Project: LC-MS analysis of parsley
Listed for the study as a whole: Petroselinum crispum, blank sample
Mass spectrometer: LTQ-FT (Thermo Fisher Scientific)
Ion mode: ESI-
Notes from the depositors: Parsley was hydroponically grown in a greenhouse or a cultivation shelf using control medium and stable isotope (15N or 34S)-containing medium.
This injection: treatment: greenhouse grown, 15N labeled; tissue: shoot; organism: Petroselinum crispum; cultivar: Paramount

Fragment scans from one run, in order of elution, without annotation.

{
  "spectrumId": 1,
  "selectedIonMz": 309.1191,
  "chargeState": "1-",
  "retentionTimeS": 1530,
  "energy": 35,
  "peak_mz": [294.2503, 291.0404, 280.9633, 275.0345, 265.0910, 263.0512, 257.1822, 249.2128, 237.0844, 233.1205, 218.8256, 204.9008, 201.2458, 189.0813, 181.0607, 179.0988, 169.1575, 161.0122, 147.0484, 145.0673, 143.0823, 137.0233, 131.1207, 129.0569, 125.0688, 118.9010, 112.8917, 101.0267],
  "h": [1, 28, 2, 20, 3, 6, 14, 6, 1, 1, 3, 2, 4, 3, 1, 9, 1, 6, 100, 3, 3, 1, 2, 28, 2, 7, 6, 13]
}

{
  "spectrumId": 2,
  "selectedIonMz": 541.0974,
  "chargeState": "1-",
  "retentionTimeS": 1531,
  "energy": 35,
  "peak_mz": [524.1613, 523.1030, 508.2408, 507.1464, 495.2476, 490.1645, 489.0540, 476.1331, 475.1608, 465.1798, 463.2098, 458.3285, 457.1091, 439.2085, 431.2042, 421.1514, 412.1066, 411.0919, 387.1564, 378.1452, 377.1336, 346.2480, 345.1976, 327.1465, 322.9810, 275.0988, 257.1703, 199.0127],
  "h": [45, 100, 27, 46, 9, 13, 21, 44, 100, 7, 8, 19, 38, 14, 10, 6, 8, 36, 13, 13, 33, 9, 26, 14, 6, 8, 20, 11]
}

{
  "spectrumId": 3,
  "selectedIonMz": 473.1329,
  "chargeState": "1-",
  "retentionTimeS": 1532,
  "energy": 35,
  "peak_mz": [455.2365, 437.2213, 427.3695, 426.6628, 413.1586, 395.3816, 393.1216, 389.1394, 377.0061, 375.1464, 355.1918, 279.0961, 265.1180, 261.0883, 227.0938, 175.0663, 157.0731],
  "h": [100, 7, 5, 5, 6, 3, 4, 6, 2, 6, 1, 25, 1, 2, 3, 6, 2]
}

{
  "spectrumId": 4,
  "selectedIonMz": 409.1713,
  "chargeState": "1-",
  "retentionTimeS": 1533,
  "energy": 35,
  "peak_mz": [391.2037, 363.1495, 307.1321, 179.0719],
  "h": [1, 100, 1, 2]
}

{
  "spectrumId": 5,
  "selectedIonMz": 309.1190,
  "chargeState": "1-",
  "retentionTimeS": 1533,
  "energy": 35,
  "peak_mz": [291.1631, 281.1589, 275.1956, 264.9823, 263.1467, 257.0702, 249.0450, 221.2715, 218.9987, 201.1147, 189.0505, 178.9961, 161.0338, 159.0834, 146.9700, 145.1317, 142.9166, 130.9397, 128.9745, 124.9272, 118.9843, 113.0090, 100.9749],
  "h": [15, 1, 13, 2, 6, 11, 2, 2, 2, 3, 4, 2, 6, 2, 100, 2, 3, 3, 27, 1, 5, 7, 12]
}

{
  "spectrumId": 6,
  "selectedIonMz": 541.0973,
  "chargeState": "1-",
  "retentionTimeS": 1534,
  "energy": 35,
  "peak_mz": [524.1188, 523.1326, 508.1733, 507.0938, 490.1581, 489.0932, 476.2435, 475.2057, 465.2045, 463.2689, 458.1426, 457.1933, 439.1782, 437.1655, 431.2287, 413.1791, 412.1860, 411.1111, 399.1176, 387.2825, 378.2728, 377.1191, 346.1922, 345.2163, 327.1400, 322.9235, 257.0340, 199.1156],
  "h": [22, 97, 14, 63, 6, 25, 20, 100, 7, 7, 6, 35, 11, 6, 8, 6, 7, 32, 6, 16, 6, 34, 6, 29, 13, 7, 16, 6]
}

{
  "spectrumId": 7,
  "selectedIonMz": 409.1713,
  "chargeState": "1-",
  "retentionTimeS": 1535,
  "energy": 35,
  "peak_mz": [365.2467, 363.1694, 275.2187, 179.0592],
  "h": [1, 100, 2, 4]
}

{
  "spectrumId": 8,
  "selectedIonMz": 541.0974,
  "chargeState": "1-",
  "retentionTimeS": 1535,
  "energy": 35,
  "peak_mz": [524.1662, 523.0471, 508.1380, 507.1498, 490.2260, 489.1389, 476.1655, 475.1329, 465.1799, 463.2908, 458.1945, 457.1544, 439.1708, 431.3355, 413.2563, 411.9888, 411.1166, 399.1299, 387.2086, 378.2455, 377.1318, 346.1498, 345.1412, 327.1974, 322.9938, 275.0615, 257.0997, 199.1099],
  "h": [21, 100, 11, 55, 5, 22, 19, 99, 7, 8, 8, 32, 14, 6, 5, 6, 35, 7, 15, 5, 33, 6, 26, 13, 7, 6, 17, 7]
}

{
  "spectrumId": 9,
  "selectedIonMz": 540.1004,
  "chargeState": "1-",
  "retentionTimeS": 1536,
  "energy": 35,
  "peak_mz": [522.2101, 521.3688, 506.1696, 504.1854, 488.1382, 474.0524, 464.0899, 462.2539, 456.2532, 438.2100, 430.0791, 420.0805, 412.2067, 411.2178, 410.1743, 386.2571, 377.1648, 376.1505, 360.2239, 359.3119, 345.2607, 344.1567, 326.1401, 321.9675, 274.1905, 256.1801, 199.1181, 198.1474],
  "h": [73, 15, 59, 8, 21, 100, 4, 5, 38, 11, 8, 3, 5, 5, 28, 15, 6, 21, 3, 4, 6, 22, 10, 4, 3, 11, 4, 4]
}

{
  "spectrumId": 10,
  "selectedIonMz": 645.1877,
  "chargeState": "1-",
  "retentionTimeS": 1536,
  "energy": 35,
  "peak_mz": [614.1061, 605.0781, 604.2414, 603.3174, 602.1227, 586.2255, 585.3311, 568.2245, 567.3619, 566.7499, 556.2139, 552.7199, 536.0923, 526.2364, 514.3616, 513.4037, 508.3535, 481.0493, 472.3207, 471.3300, 454.2703, 453.2480, 436.2177, 435.3271, 421.1375, 382.1950, 381.0454, 321.1136],
  "h": [8, 1, 8, 3, 1, 100, 50, 27, 6, 2, 2, 1, 3, 4, 33, 20, 2, 3, 3, 2, 9, 8, 4, 3, 2, 3, 2, 1]
}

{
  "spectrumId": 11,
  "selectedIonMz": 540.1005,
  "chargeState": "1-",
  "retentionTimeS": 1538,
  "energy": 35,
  "peak_mz": [522.2590, 521.5829, 506.1897, 505.2922, 504.1403, 488.2216, 478.0698, 474.1367, 473.0934, 464.0138, 462.0781, 456.1780, 444.2915, 438.1602, 430.1315, 412.1317, 411.1583, 410.0220, 397.9918, 387.1792, 386.1471, 376.1951, 375.4150, 345.1494, 344.1866, 326.1774, 257.1816, 256.0837],
  "h": [74, 33, 49, 9, 8, 23, 4, 100, 6, 6, 9, 38, 5, 10, 11, 8, 4, 23, 6, 5, 17, 27, 6, 6, 32, 14, 5, 10]
}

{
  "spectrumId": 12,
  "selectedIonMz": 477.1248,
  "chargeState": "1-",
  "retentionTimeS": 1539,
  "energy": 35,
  "peak_mz": [459.2009, 445.1383, 443.1456, 441.2457, 430.2680, 429.1459, 427.1947, 417.0184, 415.2010, 355.0798, 343.2113, 337.1087, 329.2778, 319.0151, 309.1601, 301.1709, 287.3032, 277.0270, 275.0214, 257.0865, 217.2456, 201.0474, 193.0840, 180.9298, 174.9946, 161.0433, 156.9324, 153.0683],
  "h": [63, 8, 5, 19, 10, 5, 8, 32, 12, 8, 8, 100, 8, 14, 21, 19, 5, 49, 6, 8, 15, 5, 8, 16, 16, 11, 16, 6]
}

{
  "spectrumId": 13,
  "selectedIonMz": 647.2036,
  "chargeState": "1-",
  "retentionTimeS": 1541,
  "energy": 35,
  "peak_mz": [629.2755, 615.2822, 605.3043, 604.7012, 597.1680, 587.3115, 586.2527, 585.5237, 573.2173, 569.2979, 568.2276, 555.2401, 537.2657, 529.2313, 515.2876, 514.2523, 513.3563, 511.2238, 493.1856, 457.0784, 415.2508, 397.2094, 379.2236, 349.2172, 283.1398, 265.0483, 263.0788, 247.2389],
  "h": [8, 50, 93, 22, 3, 100, 24, 5, 10, 3, 6, 7, 2, 6, 3, 9, 4, 4, 2, 2, 36, 22, 9, 1, 12, 18, 2, 2]
}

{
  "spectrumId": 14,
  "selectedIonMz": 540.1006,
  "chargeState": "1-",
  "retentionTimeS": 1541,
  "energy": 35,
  "peak_mz": [522.1440, 521.2341, 506.2276, 505.3670, 488.1468, 474.2557, 473.3066, 464.1196, 462.1460, 456.2143, 438.1700, 436.0872, 430.1627, 412.3080, 411.1357, 410.1312, 398.1766, 386.1426, 377.2269, 376.1087, 360.1625, 345.1943, 344.1597, 326.1065, 274.1861, 257.0814, 256.1483, 198.9957],
  "h": [100, 12, 49, 10, 26, 96, 10, 8, 6, 26, 8, 4, 8, 5, 8, 26, 5, 13, 8, 32, 4, 5, 24, 10, 4, 8, 9, 5]
}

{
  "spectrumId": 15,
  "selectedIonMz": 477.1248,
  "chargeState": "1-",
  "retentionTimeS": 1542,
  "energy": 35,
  "peak_mz": [459.2147, 443.0503, 431.3377, 429.0324, 427.2262, 417.2878, 415.2104, 414.4700, 413.3869, 405.2757, 361.0731, 347.1631, 337.1667, 321.2694, 319.1293, 315.2424, 309.0670, 301.1061, 287.1521, 277.0506, 257.2097, 217.0050, 175.1409, 161.1182, 156.9658, 154.9986, 143.0325, 141.0444],
  "h": [53, 9, 5, 5, 7, 19, 6, 4, 5, 6, 6, 5, 100, 5, 19, 5, 14, 24, 13, 36, 5, 13, 12, 9, 20, 5, 10, 5]
}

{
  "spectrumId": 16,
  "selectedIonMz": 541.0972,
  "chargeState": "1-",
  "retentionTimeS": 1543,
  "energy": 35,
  "peak_mz": [523.1377, 522.2489, 507.2353, 506.0797, 505.1343, 489.0715, 475.1702, 474.1735, 465.1600, 463.1670, 457.1683, 456.3924, 445.2680, 439.2252, 431.3097, 413.0939, 411.2093, 410.2869, 399.1453, 387.2701, 377.2431, 376.4316, 345.1825, 327.1955, 323.0579, 275.2128, 257.1677, 199.1163],
  "h": [77, 23, 53, 9, 5, 24, 100, 21, 9, 6, 36, 11, 6, 12, 8, 7, 32, 7, 6, 16, 31, 7, 28, 13, 6, 6, 18, 6]
}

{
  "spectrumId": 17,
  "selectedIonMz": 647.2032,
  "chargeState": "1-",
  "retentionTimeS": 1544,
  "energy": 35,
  "peak_mz": [629.3429, 615.2604, 605.2641, 597.1896, 587.2441, 586.5815, 585.4907, 573.2559, 568.2984, 555.2249, 529.2587, 514.2605, 513.2280, 511.2836, 493.3549, 485.1285, 457.2606, 415.2745, 397.2042, 379.2058, 283.2484, 265.1985, 263.0341, 247.1735, 215.1615],
  "h": [5, 41, 100, 2, 69, 17, 2, 6, 2, 8, 6, 3, 2, 4, 2, 2, 2, 25, 16, 7, 9, 19, 1, 2, 1]
}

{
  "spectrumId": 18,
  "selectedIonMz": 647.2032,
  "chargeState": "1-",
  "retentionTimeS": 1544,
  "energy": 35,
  "peak_mz": [630.2083, 629.1505, 616.1591, 615.2279, 606.2149, 605.1847, 588.2015, 587.2278, 574.2396, 573.2910, 556.3091, 555.2790, 530.2131, 529.1984, 511.2542, 493.3531, 416.2375, 415.1622, 398.2461, 397.1841, 380.2334, 379.2318, 284.1704, 283.1555, 266.1529, 265.0715, 247.2189, 245.0486],
  "h": [6, 5, 35, 57, 83, 100, 58, 82, 6, 9, 8, 11, 6, 7, 5, 2, 15, 36, 10, 24, 3, 9, 3, 12, 7, 28, 3, 2]
}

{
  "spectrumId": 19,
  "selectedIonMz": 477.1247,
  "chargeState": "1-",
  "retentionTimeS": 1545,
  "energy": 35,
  "peak_mz": [459.1557, 458.3898, 445.0979, 441.1898, 433.1025, 432.3792, 431.1936, 429.2070, 427.0707, 417.3029, 415.0066, 357.2555, 355.3298, 342.9457, 337.1143, 318.9445, 301.2362, 287.2218, 283.3369, 277.0621, 275.0956, 259.1028, 219.0872, 217.0756, 175.0440, 161.0308, 156.9023, 139.1226],
  "h": [51, 5, 6, 8, 5, 4, 10, 8, 6, 12, 9, 9, 4, 7, 100, 30, 19, 10, 9, 47, 4, 13, 4, 14, 10, 6, 15, 5]
}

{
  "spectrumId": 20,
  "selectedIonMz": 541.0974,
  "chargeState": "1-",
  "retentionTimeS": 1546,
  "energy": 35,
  "peak_mz": [523.1297, 522.2981, 507.3121, 506.6711, 505.1539, 489.1558, 488.1100, 475.2922, 474.3651, 465.1530, 463.3026, 457.2831, 456.1506, 445.1122, 439.2162, 431.2246, 413.2361, 411.2068, 399.0966, 393.1312, 387.2915, 377.2064, 345.2032, 327.3072, 326.6855, 275.0512, 257.1866, 199.0438],
  "h": [89, 22, 41, 28, 5, 21, 5, 100, 20, 7, 5, 42, 6, 6, 12, 9, 6, 29, 5, 4, 16, 32, 31, 10, 5, 6, 18, 7]
}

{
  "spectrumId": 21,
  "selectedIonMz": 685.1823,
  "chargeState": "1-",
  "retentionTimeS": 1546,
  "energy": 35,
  "peak_mz": [667.1119, 643.2416, 625.1728, 581.1356, 539.0185, 521.2598, 479.1674, 363.0581, 345.0224, 321.0207, 303.0145, 217.0531],
  "h": [100, 2, 10, 15, 7, 19, 1, 4, 3, 5, 5, 1]
}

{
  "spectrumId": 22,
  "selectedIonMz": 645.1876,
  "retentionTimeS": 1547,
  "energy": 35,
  "peak_mz": [613.1838, 603.3278, 585.2763, 567.3023, 553.1443, 535.2075, 525.0703, 513.1569, 481.1489, 471.1550, 453.1909, 435.2564, 381.2575, 321.0906],
  "h": [2, 7, 100, 27, 2, 2, 2, 32, 1, 2, 13, 3, 4, 2]
}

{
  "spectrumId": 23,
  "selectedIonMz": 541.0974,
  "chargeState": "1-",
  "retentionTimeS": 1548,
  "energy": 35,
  "peak_mz": [523.1453, 522.3876, 507.1071, 506.2560, 505.2394, 489.2276, 488.3241, 475.1931, 474.3359, 465.0867, 463.2105, 457.2424, 456.3042, 439.2953, 431.2291, 413.2358, 411.1318, 410.2519, 399.2623, 387.2225, 377.1513, 376.2820, 345.2521, 344.3488, 327.1782, 275.1636, 257.0836, 198.9446],
  "h": [86, 34, 61, 13, 6, 25, 7, 100, 29, 8, 10, 37, 10, 17, 10, 7, 33, 10, 8, 20, 39, 8, 36, 7, 16, 7, 19, 7]
}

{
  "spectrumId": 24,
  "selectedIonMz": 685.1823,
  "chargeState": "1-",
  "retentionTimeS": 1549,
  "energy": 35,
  "peak_mz": [667.1661, 625.2428, 581.1682, 539.1342, 521.2316, 479.0999, 437.2070, 362.9443, 344.9709, 321.1136, 303.0581, 216.9380],
  "h": [100, 7, 15, 8, 16, 1, 2, 2, 4, 4, 6, 1]
}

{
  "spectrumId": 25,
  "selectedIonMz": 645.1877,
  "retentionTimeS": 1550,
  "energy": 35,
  "peak_mz": [613.0977, 603.1657, 585.2056, 567.2109, 553.2009, 535.2151, 513.2739, 495.1789, 481.0894, 471.0988, 453.2714, 435.1457, 381.2191, 377.1041, 321.0764, 305.1893],
  "h": [4, 8, 100, 25, 2, 1, 36, 2, 1, 1, 15, 3, 3, 1, 1, 1]
}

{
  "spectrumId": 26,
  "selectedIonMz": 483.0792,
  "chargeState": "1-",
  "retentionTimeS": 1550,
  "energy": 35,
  "peak_mz": [465.1031, 449.2237, 439.2246, 437.1873, 421.1768, 417.0678, 405.1789, 399.1265, 387.2173, 373.2678, 372.6589, 371.1346, 363.2841, 361.0910, 355.1212, 353.1363, 347.2981, 329.2830, 327.1970, 287.0192, 275.1357, 269.1346, 265.0561, 243.1112, 233.0531, 199.1108, 180.9441, 155.1218],
  "h": [26, 5, 100, 2, 8, 87, 35, 12, 4, 68, 9, 2, 3, 25, 5, 11, 3, 9, 6, 11, 2, 2, 5, 3, 6, 14, 3, 2]
}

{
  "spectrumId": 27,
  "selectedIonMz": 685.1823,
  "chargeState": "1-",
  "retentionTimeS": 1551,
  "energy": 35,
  "peak_mz": [667.0886, 625.1828, 581.2508, 539.0239, 521.1467, 387.1182, 363.0089, 345.1703, 321.0563, 303.1325, 217.0940],
  "h": [100, 5, 20, 5, 19, 2, 3, 6, 6, 4, 1]
}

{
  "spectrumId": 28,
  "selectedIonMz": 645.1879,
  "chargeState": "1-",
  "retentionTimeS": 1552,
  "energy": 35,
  "peak_mz": [613.1939, 603.2836, 585.2669, 567.1483, 543.2095, 525.1087, 513.1494, 495.3295, 471.1707, 453.2519, 435.0746, 403.0731, 393.2266, 381.1827],
  "h": [3, 8, 100, 26, 2, 3, 31, 1, 2, 13, 2, 1, 1, 4]
}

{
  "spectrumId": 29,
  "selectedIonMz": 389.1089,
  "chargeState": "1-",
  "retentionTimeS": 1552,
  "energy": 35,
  "peak_mz": [371.1478, 345.1148, 343.1014, 326.9863, 321.1405, 299.1449, 268.9087, 267.9172, 267.1996, 237.0444, 227.1154, 225.9838, 225.1039, 209.0265, 199.0458, 198.0740, 197.1008, 178.9640, 155.0445, 153.9643, 153.0238, 149.0382, 142.9588, 139.1419, 130.9425, 122.9401, 118.9148, 112.8920],
  "h": [26, 9, 14, 11, 11, 5, 18, 17, 22, 19, 100, 79, 47, 7, 7, 10, 21, 7, 26, 32, 47, 8, 12, 7, 13, 9, 30, 12]
}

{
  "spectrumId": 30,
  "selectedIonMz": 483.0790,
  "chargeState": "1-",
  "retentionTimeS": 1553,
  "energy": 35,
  "peak_mz": [465.0276, 449.1296, 439.1361, 421.1462, 417.1396, 405.2004, 399.1229, 387.1476, 373.2017, 372.1048, 371.1624, 367.1155, 361.3262, 360.7211, 355.1331, 353.0843, 347.2429, 334.9888, 329.1011, 327.2058, 287.0972, 275.1543, 264.9355, 243.0990, 232.9859, 214.9858, 199.0824, 180.9939],
  "h": [32, 7, 100, 7, 74, 29, 8, 2, 69, 2, 2, 2, 14, 8, 6, 12, 4, 3, 7, 3, 13, 2, 5, 2, 4, 2, 14, 2]
}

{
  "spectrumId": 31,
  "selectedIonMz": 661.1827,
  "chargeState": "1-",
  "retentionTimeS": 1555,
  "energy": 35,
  "peak_mz": [643.2825, 629.1877, 619.3422, 617.0876, 611.2613, 601.2144, 587.1397, 585.2797, 569.1899, 567.2104, 549.0606, 543.2563, 535.0715, 525.1060, 513.2319, 507.1205, 495.1696, 471.1791, 453.1801, 435.2101, 429.2276, 411.2681, 403.2794, 381.1325, 317.2058],
  "h": [24, 100, 11, 2, 4, 12, 2, 36, 2, 12, 1, 1, 3, 3, 21, 2, 5, 73, 7, 2, 1, 4, 2, 1, 1]
}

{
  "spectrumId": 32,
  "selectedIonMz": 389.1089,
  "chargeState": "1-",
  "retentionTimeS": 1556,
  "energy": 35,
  "peak_mz": [371.1530, 359.1012, 344.9442, 343.2547, 317.1345, 298.1459, 280.9588, 269.1313, 268.1236, 267.1953, 227.1296, 226.0299, 224.9570, 209.0556, 199.0167, 197.9668, 197.0427, 161.0252, 155.1284, 154.0815, 152.9680, 143.0412, 138.9887, 138.1600, 130.9861, 122.9088, 119.0546, 113.0407],
  "h": [11, 11, 12, 12, 10, 7, 5, 17, 11, 13, 100, 73, 35, 9, 8, 12, 24, 9, 26, 39, 50, 17, 9, 8, 9, 9, 25, 14]
}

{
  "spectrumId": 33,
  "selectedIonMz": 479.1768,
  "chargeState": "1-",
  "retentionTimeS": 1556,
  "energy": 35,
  "peak_mz": [461.2208, 444.2390, 435.1997, 434.1222, 433.2689, 419.1145, 391.3519, 390.6850, 389.1293, 373.3117, 363.1852, 359.2433, 350.9077, 339.1605, 325.2737, 317.2209, 311.0397, 299.1365, 292.1731, 278.2706, 275.1502, 265.2472, 243.0564, 195.0844, 178.9610, 162.0610, 161.0153, 141.0870],
  "h": [89, 8, 21, 4, 31, 16, 35, 22, 15, 4, 100, 29, 4, 6, 16, 49, 11, 12, 5, 8, 7, 5, 4, 12, 18, 6, 10, 5]
}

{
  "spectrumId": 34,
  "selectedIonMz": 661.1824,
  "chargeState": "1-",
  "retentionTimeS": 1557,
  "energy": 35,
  "peak_mz": [643.1529, 629.1406, 619.2242, 617.2510, 611.1695, 601.2597, 587.3238, 585.1946, 569.2646, 567.1158, 549.1823, 543.1534, 535.2628, 525.2886, 513.2521, 507.1872, 495.2486, 471.2928, 463.2461, 453.2747, 435.0226, 429.2674, 411.1764, 403.1538, 381.1400, 321.1865, 317.0620],
  "h": [26, 100, 11, 2, 1, 13, 2, 42, 3, 15, 1, 1, 1, 1, 16, 1, 5, 69, 1, 7, 3, 2, 5, 1, 2, 1, 1]
}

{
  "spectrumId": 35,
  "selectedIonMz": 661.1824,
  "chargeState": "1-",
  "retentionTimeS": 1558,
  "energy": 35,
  "peak_mz": [644.3163, 643.2216, 630.1914, 629.2317, 620.2930, 619.1495, 611.1616, 602.3444, 601.2526, 586.2136, 585.2335, 569.2938, 568.2035, 567.1855, 525.4095, 514.3442, 513.2136, 496.2454, 495.1965, 472.3168, 471.2148, 454.2019, 453.2425, 435.1322, 429.2581, 412.3051, 411.2896, 381.1285],
  "h": [17, 27, 63, 100, 6, 13, 2, 7, 10, 22, 42, 3, 8, 11, 2, 8, 21, 2, 6, 32, 82, 4, 9, 3, 2, 2, 6, 2]
}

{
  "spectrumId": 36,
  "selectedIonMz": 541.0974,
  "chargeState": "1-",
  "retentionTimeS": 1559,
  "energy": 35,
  "peak_mz": [524.1652, 523.1162, 508.2253, 507.1299, 505.1650, 489.1408, 476.2166, 475.1995, 465.2375, 463.1915, 458.2524, 457.1880, 445.1934, 439.2055, 431.1650, 413.2493, 411.1121, 399.2619, 393.0247, 387.1887, 378.1823, 377.1888, 345.1213, 327.1646, 322.9988, 275.0364, 257.0220, 199.1071],
  "h": [18, 93, 11, 53, 4, 22, 15, 100, 6, 7, 6, 34, 5, 13, 8, 5, 32, 5, 4, 16, 4, 30, 28, 11, 6, 5, 16, 6]
}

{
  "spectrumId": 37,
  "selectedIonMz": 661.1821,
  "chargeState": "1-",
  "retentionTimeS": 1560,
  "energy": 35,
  "peak_mz": [643.1951, 629.2690, 619.3385, 617.3265, 611.2917, 601.1835, 587.2068, 585.1512, 569.2662, 567.1617, 543.1961, 535.1232, 525.1818, 513.1325, 507.2642, 495.2438, 471.1739, 453.1908, 435.2274, 429.1729, 411.1547, 393.1931, 381.1235, 317.2482],
  "h": [29, 100, 12, 1, 2, 12, 2, 39, 2, 14, 1, 1, 3, 19, 2, 5, 66, 7, 3, 2, 5, 1, 2, 1]
}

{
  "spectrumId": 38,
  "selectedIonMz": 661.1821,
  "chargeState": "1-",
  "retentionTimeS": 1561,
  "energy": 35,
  "peak_mz": [644.1939, 643.1944, 630.1900, 629.2231, 620.3026, 619.2045, 602.3360, 601.2822, 587.2314, 586.2527, 585.2429, 569.3339, 568.1832, 567.1685, 535.1296, 525.2051, 514.2568, 513.2772, 495.2206, 472.2982, 471.2551, 454.3593, 453.2047, 435.2551, 429.3358, 411.2125, 393.2869, 381.3021],
  "h": [9, 26, 31, 100, 4, 11, 3, 11, 2, 13, 37, 2, 4, 10, 2, 2, 4, 18, 6, 15, 69, 2, 7, 3, 2, 5, 2, 2]
}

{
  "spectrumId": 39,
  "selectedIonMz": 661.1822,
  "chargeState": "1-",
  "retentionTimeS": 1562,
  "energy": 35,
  "peak_mz": [644.3015, 643.1889, 630.2679, 629.2402, 620.2578, 619.2018, 611.3148, 602.2889, 601.1970, 587.2466, 586.2234, 585.2125, 569.1823, 568.2482, 567.2734, 535.2834, 525.3583, 514.1752, 513.1657, 495.1048, 472.3076, 471.2020, 454.2686, 453.1334, 435.2219, 429.2429, 411.1838, 403.1599],
  "h": [8, 29, 33, 100, 4, 12, 3, 3, 11, 2, 15, 39, 2, 4, 11, 2, 2, 5, 18, 5, 19, 74, 2, 6, 4, 1, 5, 2]
}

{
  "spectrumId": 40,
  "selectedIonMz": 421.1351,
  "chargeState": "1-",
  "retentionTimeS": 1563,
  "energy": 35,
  "peak_mz": [403.2636, 387.3027, 377.1422, 376.1116, 375.0855, 361.3736, 357.2806, 347.2466, 333.2226, 305.1481, 291.3247, 287.2000, 179.0059],
  "h": [4, 2, 4, 3, 100, 1, 8, 2, 4, 1, 1, 1, 1]
}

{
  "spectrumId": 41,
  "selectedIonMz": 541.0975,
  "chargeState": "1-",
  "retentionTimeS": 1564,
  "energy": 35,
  "peak_mz": [524.1927, 523.1299, 508.2425, 507.1055, 505.1491, 490.1733, 489.1374, 476.2410, 475.1671, 465.2061, 463.1070, 458.2930, 457.1772, 439.1784, 437.1078, 431.1805, 411.1011, 399.1113, 387.1927, 378.1949, 377.1013, 361.2358, 345.1069, 327.1055, 322.9764, 275.0991, 257.1527, 199.0800],
  "h": [19, 93, 12, 60, 5, 5, 21, 17, 100, 6, 8, 8, 36, 12, 7, 8, 31, 7, 15, 7, 32, 5, 28, 11, 5, 6, 16, 5]
}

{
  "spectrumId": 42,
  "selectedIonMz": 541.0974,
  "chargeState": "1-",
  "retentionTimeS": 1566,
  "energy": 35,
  "peak_mz": [524.1677, 523.1002, 508.1802, 507.1119, 505.1097, 490.1971, 489.1530, 476.2692, 475.2034, 465.2377, 463.1482, 458.2313, 457.2012, 439.1321, 431.2460, 413.2314, 412.1292, 411.0582, 399.2404, 387.1472, 378.2231, 377.1981, 345.0659, 327.1464, 323.0923, 275.1625, 257.0769, 199.1026],
  "h": [17, 92, 10, 56, 6, 6, 23, 19, 100, 7, 6, 8, 39, 14, 9, 5, 5, 32, 6, 17, 6, 29, 27, 10, 6, 5, 14, 6]
}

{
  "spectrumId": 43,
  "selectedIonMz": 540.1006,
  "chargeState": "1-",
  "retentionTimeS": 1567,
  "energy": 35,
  "peak_mz": [522.1979, 521.1406, 506.1537, 505.0928, 503.8935, 493.1095, 488.1651, 474.1995, 473.0196, 464.1658, 462.2356, 456.2220, 438.0822, 430.2258, 411.1087, 410.1484, 397.8977, 386.1529, 377.2018, 376.1701, 360.1687, 345.1431, 344.1512, 331.2070, 326.0638, 257.0668, 256.2515, 198.2057],
  "h": [84, 19, 48, 5, 7, 4, 35, 100, 8, 8, 7, 35, 11, 10, 7, 26, 7, 18, 9, 28, 5, 5, 21, 14, 12, 8, 5, 4]
}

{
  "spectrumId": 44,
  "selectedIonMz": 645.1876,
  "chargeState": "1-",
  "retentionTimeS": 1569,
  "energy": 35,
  "peak_mz": [629.3803, 615.3027, 605.2415, 597.2999, 587.2366, 586.1609, 584.9670, 569.3061, 568.0508, 555.2043, 529.2037, 515.3367, 514.3007, 513.2165, 511.2419, 493.3476, 485.1979, 467.4354, 454.1589, 415.1842, 397.1891, 379.2005, 329.0884, 316.8987, 283.0632, 270.9318, 265.1895, 247.1290],
  "h": [5, 100, 17, 3, 52, 12, 3, 12, 3, 6, 14, 4, 4, 3, 7, 6, 3, 4, 3, 13, 30, 2, 3, 3, 4, 4, 15, 3]
}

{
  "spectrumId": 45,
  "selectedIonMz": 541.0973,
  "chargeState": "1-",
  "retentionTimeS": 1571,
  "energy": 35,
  "peak_mz": [523.1104, 522.3013, 507.2653, 506.3649, 495.2194, 489.1854, 488.2498, 475.1915, 474.3635, 465.0656, 463.1860, 457.2955, 456.3445, 439.1392, 431.3132, 413.2173, 411.1672, 410.2356, 399.1152, 387.2225, 377.1080, 376.3725, 361.1705, 345.1802, 327.2971, 275.2043, 257.1625, 199.1147],
  "h": [84, 25, 55, 13, 5, 26, 8, 100, 28, 9, 8, 41, 11, 14, 7, 8, 32, 8, 6, 18, 37, 6, 6, 24, 13, 8, 18, 7]
}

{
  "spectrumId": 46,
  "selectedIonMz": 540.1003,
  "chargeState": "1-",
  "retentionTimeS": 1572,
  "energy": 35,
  "peak_mz": [522.1218, 521.1260, 506.2702, 505.4874, 504.0778, 488.0540, 474.2170, 473.4080, 464.1890, 462.2567, 456.1924, 444.1783, 438.1335, 436.3431, 430.1736, 411.1197, 410.0770, 409.2825, 386.1577, 377.2001, 376.1222, 345.1871, 344.0878, 331.0939, 326.1444, 322.0495, 257.0763, 256.1652],
  "h": [100, 16, 41, 11, 5, 21, 92, 9, 6, 5, 37, 6, 14, 5, 6, 10, 27, 4, 15, 7, 27, 5, 24, 5, 13, 6, 4, 10]
}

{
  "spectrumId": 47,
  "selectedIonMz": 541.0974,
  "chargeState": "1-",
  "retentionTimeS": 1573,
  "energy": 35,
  "peak_mz": [523.1385, 522.2106, 507.2575, 506.3934, 505.0705, 495.2146, 488.9939, 475.2060, 474.3453, 465.1475, 463.2933, 457.2804, 456.3674, 439.1633, 437.0508, 431.3033, 413.2755, 411.2042, 410.2868, 387.2999, 377.1791, 376.1964, 345.2153, 344.2595, 327.1600, 323.1424, 257.0927, 199.0657],
  "h": [81, 24, 46, 18, 6, 9, 32, 100, 30, 6, 7, 40, 11, 17, 8, 8, 7, 28, 7, 17, 33, 7, 32, 8, 12, 7, 21, 6]
}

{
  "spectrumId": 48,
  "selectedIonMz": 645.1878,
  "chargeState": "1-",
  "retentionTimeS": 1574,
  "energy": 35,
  "peak_mz": [627.4145, 613.2009, 603.1965, 585.2206, 567.2460, 553.2516, 543.2463, 535.1561, 525.1653, 513.2338, 507.3011, 495.0751, 481.3546, 471.2552, 453.2371, 435.2150, 381.1915, 321.2776, 317.3086],
  "h": [1, 1, 7, 100, 32, 1, 2, 2, 2, 34, 1, 2, 1, 2, 13, 6, 4, 2, 2]
}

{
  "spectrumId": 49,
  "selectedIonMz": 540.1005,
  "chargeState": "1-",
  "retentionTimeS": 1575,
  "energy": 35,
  "peak_mz": [522.1424, 521.3050, 506.2530, 505.2689, 504.2293, 493.1481, 488.0554, 474.2457, 464.2407, 462.0817, 456.1655, 444.4098, 438.2172, 436.1168, 430.1879, 420.2353, 419.4197, 411.1845, 410.0667, 398.2670, 387.1544, 386.0280, 377.1384, 376.0547, 345.1666, 344.1177, 326.2578, 256.1177],
  "h": [100, 21, 44, 8, 9, 5, 29, 92, 8, 5, 45, 6, 10, 7, 7, 6, 5, 5, 28, 6, 5, 14, 7, 31, 5, 23, 12, 11]
}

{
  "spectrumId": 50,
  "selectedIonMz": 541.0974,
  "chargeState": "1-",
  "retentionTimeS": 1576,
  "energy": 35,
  "peak_mz": [523.0972, 522.2615, 507.2010, 506.1600, 495.2996, 489.1830, 475.2367, 474.1484, 465.1683, 463.1905, 457.2631, 456.3589, 445.2896, 439.2241, 431.3193, 413.1860, 411.1221, 410.3032, 399.1978, 387.1449, 377.2139, 345.2382, 344.2154, 327.1468, 323.0681, 275.0842, 257.1536, 198.9953],
  "h": [82, 27, 60, 14, 5, 27, 100, 19, 10, 7, 38, 12, 6, 14, 8, 6, 28, 8, 8, 18, 33, 30, 5, 15, 7, 8, 13, 7]
}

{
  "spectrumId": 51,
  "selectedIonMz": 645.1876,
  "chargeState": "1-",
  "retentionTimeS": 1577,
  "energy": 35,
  "peak_mz": [613.1880, 603.2543, 585.1967, 567.1619, 555.3709, 553.2433, 543.2298, 535.2227, 525.0894, 513.2684, 507.2261, 495.2256, 471.3101, 453.2551, 435.1872, 381.1612, 321.2193, 317.0862],
  "h": [4, 7, 100, 32, 1, 2, 1, 2, 2, 43, 1, 1, 2, 16, 4, 3, 2, 1]
}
